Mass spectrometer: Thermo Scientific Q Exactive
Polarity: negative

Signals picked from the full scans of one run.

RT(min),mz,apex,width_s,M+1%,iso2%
11.06,83.001,4.3e4,24,-,-
11.08,535.084,1.4e5,11,33,-
11.09,141.071,1.9e5,5,-,-
11.14,156.999,8.2e4,13,-,-
11.16,179.038,2.0e5,29,-,-
11.20,141.070,1.8e5,3,-,-
11.21,140.963,1.8e5,9,-,-
11.24,141.071,1.8e5,18,-,-
11.29,227.101,1.1e5,36,-,-
11.30,265.057,4.0e4,33,-,-
11.31,156.999,7.7e4,3,-,-
11.33,83.001,4.2e4,23,-,-
11.37,140.963,1.3e5,3,-,-
11.38,156.999,8.2e4,5,-,-
11.47,96.939,6.2e4,16,-,-
11.48,156.999,8.6e4,7,-,-
11.48,97.000,6.2e4,9,-,-
11.49,141.071,1.7e5,4,-,-
11.55,141.071,1.7e5,6,-,-
11.56,140.963,1.7e5,18,-,-
11.56,83.001,4.4e4,28,-,-
11.61,156.999,8.8e4,6,-,-
11.62,140.964,1.4e5,5,-,-
11.62,98.974,3.8e4,17,-,-
11.62,83.001,3.3e4,5,-,-
11.64,96.939,4.7e4,5,-,-
11.64,105.955,3.6e4,11,-,-
11.69,104.021,5.1e4,175,-,-
11.71,179.038,2.0e5,19,-,-
11.78,155.874,4.0e4,180,-,-
11.81,179.038,1.9e5,3,-,-
11.81,96.939,5.0e4,4,-,-
11.81,105.955,3.6e4,5,-,-
11.82,156.999,9.3e4,14,-,-
11.82,273.134,4.0e4,183,-,-
11.83,140.964,1.7e5,13,-,-
11.86,179.038,2.0e5,16,-,-
11.86,141.070,1.7e5,4,-,-
11.90,140.963,1.4e5,5,-,-
11.90,98.974,3.3e4,9,-,-
11.92,141.071,1.6e5,3,-,-
11.92,105.955,3.8e4,3,-,-
11.97,140.963,1.7e5,3,-,-
12.07,156.999,9.6e4,13,-,-
12.07,98.974,3.8e4,11,-,-
12.09,96.939,4.2e4,11,-,-
12.16,141.071,1.8e5,22,-,-
12.23,140.963,1.8e5,11,-,-
12.23,156.999,7.8e4,3,-,-
12.29,105.955,3.5e4,17,-,-
12.34,140.964,1.9e5,8,-,-
12.36,204.971,5.3e4,95,-,-
12.38,242.176,6.0e4,337,-,-
12.38,83.049,4.0e4,11,-,-
12.39,96.939,5.5e4,10,-,-
12.39,83.001,4.7e4,8,-,-
12.39,245.103,4.4e4,191,-,-
12.41,259.119,1.0e5,293,-,-
12.41,156.999,8.6e4,13,-,-
12.41,277.129,5.7e4,189,-,-
12.41,97.000,5.2e4,14,-,-
12.42,291.145,3.8e4,165,-,-
12.42,217.108,3.7e4,31,-,-
12.44,215.092,7.4e4,352,-,-
12.45,141.070,2.0e5,6,-,-
12.48,231.087,5.5e4,184,-,-
12.48,83.001,4.7e4,29,-,-
12.49,140.963,2.0e5,9,-,-
12.49,96.939,5.6e4,14,-,-
12.49,120.987,3.2e4,55,-,-
12.50,233.103,4.6e4,208,-,-
12.51,105.955,4.0e4,3,-,-
12.53,156.999,9.0e4,8,-,-
12.53,161.082,3.5e4,165,-,-
12.53,289.129,3.1e4,172,-,-
12.54,299.202,4.4e4,4,-,-
12.56,141.071,2.1e5,7,-,-
12.56,223.020,1.6e5,154,7,-
12.56,97.000,5.8e4,7,-,-
12.56,83.049,4.5e4,22,-,-
12.56,121.072,3.2e4,7,-,-
12.58,181.009,6.5e4,128,-,-
12.58,177.077,3.7e4,187,-,-
12.60,217.108,3.2e4,7,-,-
12.61,140.964,2.1e5,7,-,-
12.61,97.001,4.3e4,2,-,-
12.62,120.035,1.6e5,2,-,-
12.62,127.001,1.5e5,73,-,-
12.62,234.976,7.0e4,181,-,-
12.63,143.991,6.3e4,93,-,-
12.63,180.924,4.6e4,133,-,-
12.63,299.006,4.2e4,41,-,-
12.63,254.959,3.6e4,37,-,-
12.64,260.976,9.6e4,261,-,-
12.64,202.026,5.4e4,50,-,-
12.64,298.932,5.3e4,72,-,-
12.64,158.082,5.1e4,6,-,-
12.64,134.866,5.0e4,106,-,-
12.64,271.228,4.6e4,4,-,-
12.64,105.955,4.1e4,8,-,-
